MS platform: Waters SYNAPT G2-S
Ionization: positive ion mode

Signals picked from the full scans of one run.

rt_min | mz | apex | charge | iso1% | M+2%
1.27 | 371.145 | 7.7e2 | - | - | -
1.27 | 252.084 | 6.2e2 | - | - | -
1.28 | 270.076 | 1.1e3 | - | - | -
1.28 | 365.109 | 7.2e2 | - | - | -
1.28 | 251.125 | 5.2e2 | - | - | -
1.28 | 365.156 | 5.1e2 | - | - | -
1.28 | 323.109 | 4.5e2 | - | - | -
1.30 | 293.135 | 1.5e3 | - | - | -
1.30 | 187.123 | 1.4e3 | - | - | -
1.30 | 335.100 | 1.3e3 | - | - | -
1.30 | 267.077 | 1.2e3 | - | - | -
1.30 | 220.098 | 5.6e2 | - | - | -
1.30 | 265.140 | 4.8e2 | - | - | -
1.30 | 381.130 | 4.8e2 | - | - | -
1.32 | 319.126 | 2.3e3 | 1 | 24 | -
1.32 | 305.088 | 1.9e3 | - | - | -
1.32 | 309.109 | 1.3e3 | - | - | -
1.32 | 243.065 | 9.8e2 | - | - | -
1.32 | 120.055 | 7.8e2 | - | - | -
1.32 | 279.157 | 6.8e2 | - | - | -
1.32 | 311.110 | 5.1e2 | - | - | -
1.33 | 195.149 | 1.2e3 | - | - | -
1.33 | 198.076 | 9.9e2 | - | - | -
1.33 | 283.050 | 9.1e2 | - | - | -
1.33 | 300.084 | 8.0e2 | - | - | -
1.33 | 315.104 | 7.2e2 | - | - | -
1.33 | 301.949 | 5.9e2 | - | - | -
1.33 | 248.128 | 5.2e2 | - | - | -
1.35 | 299.952 | 2.2e3 | - | - | -
1.35 | 283.978 | 1.5e3 | - | - | -
1.35 | 194.117 | 1.3e3 | - | - | -
1.35 | 251.149 | 1.1e3 | - | - | -
1.35 | 285.133 | 6.0e2 | - | - | -
1.35 | 304.060 | 5.3e2 | - | - | -
1.38 | 374.119 | 1.1e3 | - | - | -
1.38 | 249.134 | 6.8e2 | - | - | -
1.38 | 134.071 | 6.8e2 | - | - | -
1.38 | 155.011 | 4.7e2 | - | - | -
1.40 | 212.103 | 2.2e3 | - | - | -
1.40 | 194.128 | 1.5e3 | - | - | -
1.40 | 114.092 | 9.7e2 | - | - | -
1.40 | 301.951 | 6.4e2 | - | - | -
1.40 | 328.050 | 5.6e2 | - | - | -
1.40 | 527.005 | 4.8e2 | - | - | -
1.40 | 216.102 | 4.7e2 | - | - | -
1.41 | 170.093 | 1.2e3 | - | - | -
1.41 | 455.071 | 9.7e2 | - | - | -
1.41 | 133.076 | 9.1e2 | - | - | -
1.41 | 249.108 | 6.4e2 | - | - | -
1.41 | 370.958 | 5.7e2 | - | - | -
1.41 | 155.101 | 5.5e2 | - | - | -
1.41 | 301.212 | 5.4e2 | - | - | -
1.43 | 121.064 | 2.1e3 | - | - | -
1.43 | 234.085 | 5.0e2 | - | - | -
1.45 | 324.059 | 2.1e3 | - | - | -
1.45 | 248.103 | 1.6e3 | - | - | -
1.45 | 303.136 | 1.3e3 | - | - | -
1.45 | 268.005 | 8.9e2 | - | - | -
1.45 | 411.197 | 7.5e2 | - | - | -
1.45 | 246.111 | 6.3e2 | - | - | -
1.45 | 123.079 | 6.2e2 | - | - | -
1.45 | 304.091 | 6.1e2 | - | - | -
1.45 | 249.123 | 6.0e2 | - | - | -
1.45 | 313.132 | 5.6e2 | - | - | -
1.45 | 283.122 | 5.6e2 | - | - | -
1.45 | 341.062 | 4.9e2 | - | - | -
1.47 | 246.022 | 2.3e3 | - | - | -
1.47 | 246.133 | 2.1e3 | - | - | -
1.47 | 409.182 | 1.6e3 | - | - | -
1.47 | 425.155 | 1.4e3 | 1 | 25 | -
1.47 | 417.116 | 1.3e3 | - | - | -
1.47 | 249.069 | 1.1e3 | - | - | -
1.47 | 413.120 | 1.1e3 | - | - | -
1.47 | 270.094 | 9.6e2 | - | - | -
1.47 | 212.164 | 9.6e2 | - | - | -
1.47 | 195.076 | 9.2e2 | - | - | -
1.47 | 285.076 | 8.9e2 | - | - | -
1.47 | 301.125 | 8.3e2 | - | - | -
1.47 | 157.097 | 8.1e2 | - | - | -
1.47 | 458.091 | 7.6e2 | - | - | -
1.47 | 273.092 | 7.3e2 | - | - | -
1.47 | 293.154 | 7.3e2 | - | - | -
1.47 | 148.075 | 6.6e2 | - | - | -
1.47 | 225.106 | 6.5e2 | - | - | -
1.47 | 272.111 | 6.2e2 | - | - | -
1.47 | 439.098 | 5.4e2 | - | - | -
1.47 | 223.093 | 5.4e2 | - | - | -
1.47 | 176.042 | 5.0e2 | - | - | -
1.47 | 135.055 | 4.8e2 | - | - | -
1.47 | 192.066 | 4.8e2 | - | - | -
1.47 | 285.113 | 4.8e2 | - | - | -
1.48 | 230.092 | 2.0e3 | - | - | -
1.48 | 112.075 | 1.6e3 | - | - | -
1.48 | 175.086 | 1.5e3 | - | - | -
1.48 | 248.149 | 1.2e3 | - | - | -
1.48 | 151.123 | 1.1e3 | - | - | -
1.48 | 248.126 | 1.1e3 | - | - | -
1.48 | 287.146 | 1.0e3 | - | - | -
1.48 | 309.143 | 9.5e2 | - | - | -
1.48 | 239.103 | 9.4e2 | - | - | -
1.48 | 279.093 | 9.2e2 | - | - | -
1.48 | 193.097 | 9.1e2 | - | - | -
1.48 | 190.107 | 9.0e2 | - | - | -
1.48 | 158.117 | 8.9e2 | - | - | -
1.48 | 197.103 | 8.9e2 | - | - | -
1.48 | 192.138 | 8.7e2 | - | - | -
1.48 | 299.160 | 8.1e2 | - | - | -
1.48 | 397.145 | 7.9e2 | - | - | -
1.48 | 237.134 | 7.8e2 | - | - | -
1.48 | 226.107 | 7.6e2 | - | - | -
1.48 | 109.101 | 6.9e2 | - | - | -
1.48 | 487.504 | 6.9e2 | - | - | -
1.48 | 172.133 | 6.3e2 | - | - | -
1.48 | 211.144 | 6.0e2 | - | - | -
1.48 | 274.127 | 5.8e2 | - | - | -
1.48 | 200.091 | 5.4e2 | - | - | -
1.48 | 152.034 | 5.3e2 | - | - | -
1.48 | 235.133 | 5.2e2 | - | - | -
1.48 | 140.034 | 5.1e2 | - | - | -
1.48 | 180.138 | 5.0e2 | - | - | -
1.48 | 271.049 | 4.9e2 | - | - | -
1.48 | 222.114 | 4.9e2 | - | - | -
1.48 | 121.101 | 4.8e2 | - | - | -
1.48 | 167.106 | 4.6e2 | - | - | -
1.48 | 134.026 | 4.6e2 | - | - | -
1.50 | 122.024 | 2.1e3 | - | - | -
1.50 | 310.077 | 2.0e3 | - | - | -
1.50 | 257.113 | 2.0e3 | - | - | -
1.50 | 230.138 | 1.9e3 | 1 | 22 | -
1.50 | 119.035 | 1.4e3 | - | - | -
1.50 | 211.108 | 9.6e2 | - | - | -
1.50 | 138.055 | 9.0e2 | - | - | -
1.50 | 163.075 | 7.8e2 | - | - | -
1.50 | 214.108 | 7.8e2 | - | - | -
1.50 | 174.092 | 7.7e2 | - | - | -
1.50 | 127.122 | 7.6e2 | - | - | -
1.50 | 186.088 | 7.3e2 | - | - | -
1.50 | 267.137 | 7.2e2 | - | - | -
1.50 | 229.064 | 6.4e2 | - | - | -
1.50 | 152.082 | 6.1e2 | - | - | -
1.50 | 308.085 | 6.1e2 | - | - | -
1.50 | 170.044 | 5.7e2 | - | - | -
1.50 | 112.039 | 5.5e2 | - | - | -
1.50 | 240.159 | 5.2e2 | - | - | -
1.50 | 284.091 | 5.1e2 | - | - | -
1.50 | 223.144 | 5.0e2 | - | - | -
1.50 | 240.086 | 4.9e2 | - | - | -
1.50 | 105.070 | 4.6e2 | - | - | -
1.52 | 173.092 | 1.8e3 | - | - | -
1.52 | 244.117 | 1.6e3 | - | - | -
1.52 | 226.143 | 1.3e3 | - | - | -
1.52 | 165.102 | 1.1e3 | - | - | -
1.52 | 156.102 | 1.0e3 | - | - | -
1.52 | 536.163 | 9.3e2 | - | - | -
1.52 | 833.242 | 8.7e2 | - | - | -
1.52 | 209.128 | 7.8e2 | - | - | -
1.52 | 388.393 | 7.2e2 | - | - | -
1.52 | 147.044 | 6.8e2 | - | - | -
1.52 | 229.155 | 6.2e2 | - | - | -
1.52 | 111.092 | 6.1e2 | - | - | -
1.52 | 151.075 | 6.1e2 | - | - | -
1.52 | 310.146 | 5.9e2 | - | - | -
1.52 | 178.123 | 5.6e2 | - | - | -
1.52 | 297.166 | 5.5e2 | - | - | -
1.52 | 215.103 | 5.0e2 | - | - | -
1.52 | 188.127 | 4.5e2 | - | - | -
1.52 | 195.101 | 4.4e2 | - | - | -
1.53 | 758.216 | 1.9e3 | - | - | -
1.53 | 213.105 | 1.9e3 | - | - | -
1.53 | 133.043 | 1.4e3 | - | - | -
1.53 | 550.626 | 1.1e3 | - | - | -
1.53 | 190.086 | 1.1e3 | - | - | -
1.53 | 109.076 | 1.0e3 | - | - | -
1.53 | 207.149 | 8.5e2 | - | - | -
1.53 | 227.102 | 8.1e2 | - | - | -
1.53 | 208.169 | 8.1e2 | - | - | -
1.53 | 212.128 | 6.8e2 | - | - | -
1.53 | 207.116 | 6.4e2 | - | - | -
1.53 | 412.141 | 5.2e2 | - | - | -
1.53 | 159.007 | 4.9e2 | - | - | -
1.53 | 298.147 | 4.6e2 | - | - | -
1.53 | 189.126 | 4.6e2 | - | - | -
1.55 | 127.087 | 1.0e3 | - | - | -
1.55 | 246.049 | 7.3e2 | - | - | -
1.55 | 200.106 | 6.8e2 | - | - | -
1.55 | 191.118 | 5.3e2 | - | - | -
1.55 | 688.195 | 4.7e2 | - | - | -
1.55 | 308.129 | 4.6e2 | - | - | -
1.57 | 132.102 | 1.9e3 | - | - | -
1.57 | 240.268 | 1.5e3 | - | - | -
1.57 | 143.082 | 9.0e2 | - | - | -
1.59 | 486.502 | 1.9e3 | - | - | -
1.59 | 135.092 | 1.7e3 | - | - | -
1.59 | 284.331 | 1.3e3 | - | - | -
1.59 | 436.163 | 7.8e2 | - | - | -
1.59 | 537.164 | 5.4e2 | - | - | -
1.60 | 147.092 | 2.3e3 | - | - | -
1.60 | 137.065 | 9.2e2 | - | - | -
1.60 | 760.228 | 8.1e2 | - | - | -
1.60 | 170.117 | 6.5e2 | - | - | -
1.60 | 148.112 | 5.9e2 | - | - | -
1.60 | 230.075 | 5.1e2 | - | - | -
1.60 | 344.152 | 5.0e2 | - | - | -
1.62 | 268.299 | 1.2e3 | 1 | 19 | -
1.62 | 613.179 | 6.9e2 | - | - | -
1.62 | 146.118 | 6.5e2 | - | - | -
1.65 | 134.096 | 8.8e2 | - | - | -
1.65 | 289.046 | 8.0e2 | - | - | -
1.65 | 266.018 | 5.3e2 | - | - | -
1.65 | 283.103 | 5.0e2 | - | - | -
1.65 | 229.118 | 5.0e2 | - | - | -
1.67 | 137.107 | 1.2e3 | - | - | -
1.67 | 200.164 | 8.1e2 | - | - | -
1.67 | 106.029 | 8.1e2 | - | - | -
1.67 | 167.117 | 5.7e2 | - | - | -
1.67 | 124.039 | 5.2e2 | - | - | -
1.67 | 116.070 | 4.9e2 | - | - | -
1.68 | 137.060 | 1.3e3 | - | - | -
1.70 | 334.337 | 1.6e3 | - | - | -
1.70 | 122.047 | 7.3e2 | - | - | -
1.70 | 255.072 | 4.9e2 | - | - | -
1.70 | 305.090 | 4.8e2 | - | - | -
1.72 | 245.128 | 1.6e3 | - | - | -
1.73 | 233.139 | 1.0e3 | - | - | -
1.73 | 297.122 | 5.9e2 | - | - | -
1.73 | 232.154 | 5.2e2 | - | - | -
1.75 | 126.091 | 1.0e3 | - | - | -
1.75 | 224.091 | 4.6e2 | - | - | -
1.75 | 305.082 | 4.6e2 | - | - | -
1.77 | 184.133 | 8.9e2 | - | - | -
1.77 | 228.127 | 5.8e2 | - | - | -
1.77 | 309.002 | 5.2e2 | - | - | -
1.80 | 152.022 | 1.0e3 | - | - | -
1.80 | 115.062 | 8.5e2 | - | - | -
1.82 | 119.060 | 1.0e3 | - | - | -
1.84 | 159.091 | 1.6e3 | - | - | -
1.84 | 152.107 | 1.5e3 | - | - | -
1.84 | 178.134 | 7.9e2 | - | - | -
1.84 | 180.150 | 6.4e2 | - | - | -
1.84 | 331.071 | 5.1e2 | - | - | -
1.85 | 210.185 | 1.9e3 | 1 | 20 | -
1.85 | 193.133 | 1.9e3 | 1 | 14 | -
1.85 | 164.107 | 8.8e2 | - | - | -
1.89 | 206.045 | 1.7e3 | - | - | -
1.89 | 181.133 | 1.1e3 | - | - | -
1.89 | 151.075 | 5.2e2 | - | - | -
1.89 | 293.029 | 5.1e2 | - | - | -
1.89 | 271.092 | 4.8e2 | - | - | -
1.89 | 497.044 | 4.5e2 | - | - | -
1.92 | 121.076 | 1.3e3 | - | - | -
1.92 | 143.090 | 7.0e2 | - | - | -
1.92 | 154.061 | 5.8e2 | - | - | -
1.92 | 203.118 | 5.4e2 | - | - | -
1.92 | 107.060 | 5.1e2 | - | - | -
1.93 | 154.097 | 1.2e3 | - | - | -
1.93 | 188.073 | 1.0e3 | - | - | -
1.93 | 525.017 | 6.1e2 | - | - | -
1.93 | 384.273 | 4.7e2 | - | - | -
1.95 | 141.102 | 9.9e2 | - | - | -
1.95 | 139.123 | 9.3e2 | - | - | -
1.95 | 520.337 | 6.9e2 | - | - | -
1.95 | 509.043 | 5.2e2 | 1 | 45 | -
1.97 | 496.338 | 7.7e2 | - | - | -
1.97 | 392.189 | 4.5e2 | - | - | -
1.99 | 479.069 | 1.7e3 | - | - | -
1.99 | 495.043 | 1.1e3 | - | - | -
1.99 | 832.247 | 5.2e2 | - | - | -
2.00 | 128.107 | 1.6e3 | - | - | -
2.00 | 136.048 | 1.4e3 | - | - | -
2.00 | 124.075 | 1.4e3 | - | - | -
2.00 | 169.133 | 1.0e3 | - | - | -
2.00 | 161.107 | 9.6e2 | - | - | -
2.05 | 115.086 | 6.4e2 | - | - | -
2.07 | 152.107 | 1.6e3 | - | - | -
2.07 | 482.359 | 8.4e2 | - | - | -
2.07 | 463.096 | 6.9e2 | - | - | -
2.07 | 100.112 | 6.1e2 | - | - | -
2.07 | 210.087 | 5.6e2 | - | - | -
2.07 | 208.108 | 5.3e2 | - | - | -
2.07 | 180.138 | 5.0e2 | - | - | -
2.09 | 167.118 | 1.7e3 | - | - | -
2.09 | 255.116 | 8.8e2 | - | - | -
2.09 | 148.076 | 8.4e2 | - | - | -
2.09 | 371.166 | 8.0e2 | - | - | -
2.09 | 240.003 | 7.6e2 | - | - | -
2.09 | 122.060 | 6.7e2 | - | - | -
2.09 | 487.505 | 6.2e2 | - | - | -
2.09 | 244.154 | 5.9e2 | - | - | -
2.09 | 310.145 | 5.8e2 | - | - | -
2.09 | 136.039 | 5.4e2 | - | - | -
2.09 | 350.085 | 5.4e2 | - | - | -
2.09 | 265.153 | 5.1e2 | - | - | -
2.09 | 344.206 | 4.7e2 | - | - | -
2.09 | 159.028 | 4.6e2 | - | - | -
2.11 | 124.050 | 2.6e3 | - | - | -
2.11 | 252.159 | 1.4e3 | - | - | -
2.11 | 128.082 | 1.2e3 | - | - | -
2.11 | 320.095 | 1.2e3 | - | - | -
2.11 | 252.120 | 1.1e3 | - | - | -
2.11 | 138.091 | 1.1e3 | - | - | -
2.11 | 274.128 | 9.7e2 | - | - | -
2.11 | 211.107 | 9.2e2 | - | - | -
2.11 | 248.064 | 8.8e2 | - | - | -
2.11 | 126.077 | 8.2e2 | - | - | -
2.11 | 415.100 | 7.0e2 | - | - | -
2.11 | 145.134 | 6.9e2 | - | - | -
2.11 | 193.097 | 6.6e2 | - | - | -
2.11 | 296.063 | 6.5e2 | - | - | -
2.11 | 242.115 | 6.4e2 | - | - | -
2.11 | 260.075 | 6.3e2 | - | - | -
2.11 | 397.069 | 6.0e2 | - | - | -
2.11 | 255.976 | 5.7e2 | - | - | -
2.11 | 278.135 | 5.6e2 | - | - | -
2.11 | 240.122 | 5.6e2 | - | - | -
2.11 | 158.128 | 5.5e2 | - | - | -
2.11 | 268.154 | 5.3e2 | - | - | -
2.11 | 464.097 | 5.1e2 | - | - | -
2.11 | 404.109 | 4.6e2 | - | - | -
2.11 | 226.179 | 4.6e2 | - | - | -
2.12 | 336.070 | 2.3e3 | - | - | -
2.12 | 238.104 | 1.6e3 | - | - | -
2.12 | 154.072 | 1.5e3 | - | - | -
2.12 | 372.237 | 1.5e3 | 1 | 26 | -
2.12 | 313.031 | 1.4e3 | - | - | -
2.12 | 301.212 | 1.3e3 | - | - | -
2.12 | 319.126 | 1.3e3 | - | - | -
2.12 | 256.116 | 1.2e3 | - | - | -
2.12 | 249.069 | 1.1e3 | - | - | -
2.12 | 326.072 | 1.1e3 | - | - | -
2.12 | 208.096 | 1.0e3 | - | - | -
2.12 | 182.081 | 9.8e2 | - | - | -
2.12 | 209.128 | 8.6e2 | - | - | -
2.12 | 216.101 | 7.6e2 | - | - | -
2.12 | 184.096 | 7.1e2 | - | - | -
2.12 | 309.048 | 6.6e2 | - | - | -
2.12 | 271.047 | 6.3e2 | - | - | -
2.12 | 289.125 | 6.3e2 | - | - | -
2.12 | 195.113 | 6.2e2 | - | - | -
2.12 | 313.070 | 5.7e2 | - | - | -
2.12 | 425.154 | 5.3e2 | - | - | -
2.12 | 286.068 | 5.3e2 | - | - | -
2.12 | 264.037 | 5.2e2 | - | - | -
2.12 | 184.108 | 4.9e2 | - | - | -
2.12 | 275.051 | 4.9e2 | - | - | -
2.12 | 262.164 | 4.8e2 | - | - | -
2.14 | 300.216 | 2.3e3 | - | - | -
2.14 | 227.139 | 1.7e3 | - | - | -
2.14 | 167.069 | 1.7e3 | - | - | -
2.14 | 134.060 | 1.5e3 | - | - | -
2.14 | 246.133 | 1.5e3 | - | - | -
2.14 | 167.056 | 1.2e3 | - | - | -
2.14 | 266.137 | 1.1e3 | - | - | -
2.14 | 270.094 | 1.1e3 | - | - | -
2.14 | 298.114 | 1.0e3 | - | - | -
2.14 | 335.102 | 8.2e2 | - | - | -
2.14 | 209.103 | 7.9e2 | - | - | -
2.14 | 613.182 | 7.0e2 | - | - | -
2.14 | 248.089 | 6.4e2 | - | - | -
2.14 | 250.144 | 6.0e2 | - | - | -
2.14 | 123.091 | 5.7e2 | - | - | -
2.14 | 248.127 | 5.6e2 | - | - | -
2.14 | 140.053 | 5.4e2 | - | - | -
2.14 | 289.123 | 5.1e2 | - | - | -
2.14 | 131.086 | 4.7e2 | - | - | -
2.14 | 218.117 | 4.7e2 | - | - | -
2.14 | 310.128 | 4.5e2 | - | - | -
2.16 | 226.082 | 2.4e3 | - | - | -
2.16 | 194.081 | 1.2e3 | - | - | -
2.16 | 149.060 | 1.1e3 | - | - | -
2.16 | 293.074 | 1.0e3 | - | - | -
2.16 | 291.083 | 1.0e3 | - | - | -
2.16 | 267.101 | 8.4e2 | - | - | -
2.16 | 399.126 | 8.1e2 | - | - | -
2.16 | 196.096 | 6.7e2 | - | - | -
2.16 | 326.037 | 6.6e2 | - | - | -
2.16 | 210.123 | 6.6e2 | - | - | -
2.16 | 214.107 | 6.3e2 | - | - | -
2.16 | 106.065 | 6.1e2 | - | - | -
2.16 | 229.119 | 5.9e2 | - | - | -
2.16 | 282.112 | 5.7e2 | - | - | -
2.16 | 247.135 | 5.6e2 | - | - | -
2.16 | 409.182 | 5.6e2 | - | - | -
2.16 | 253.119 | 5.2e2 | - | - | -
2.16 | 161.071 | 4.9e2 | - | - | -
2.16 | 303.135 | 4.8e2 | - | - | -
2.16 | 165.066 | 4.6e2 | - | - | -
2.16 | 310.163 | 4.5e2 | - | - | -
2.16 | 140.070 | 4.5e2 | - | - | -
2.19 | 190.061 | 2.0e3 | - | - | -
2.19 | 283.128 | 1.5e3 | - | - | -
2.19 | 374.252 | 1.4e3 | - | - | -
2.19 | 255.074 | 1.2e3 | - | - | -
2.19 | 264.120 | 1.1e3 | - | - | -
2.19 | 309.109 | 9.2e2 | - | - | -
2.19 | 384.115 | 8.4e2 | - | - | -
2.19 | 206.117 | 7.3e2 | - | - | -
2.19 | 188.091 | 7.3e2 | - | - | -
2.19 | 204.068 | 7.0e2 | - | - | -
2.19 | 163.042 | 6.9e2 | - | - | -
2.19 | 164.070 | 6.5e2 | - | - | -
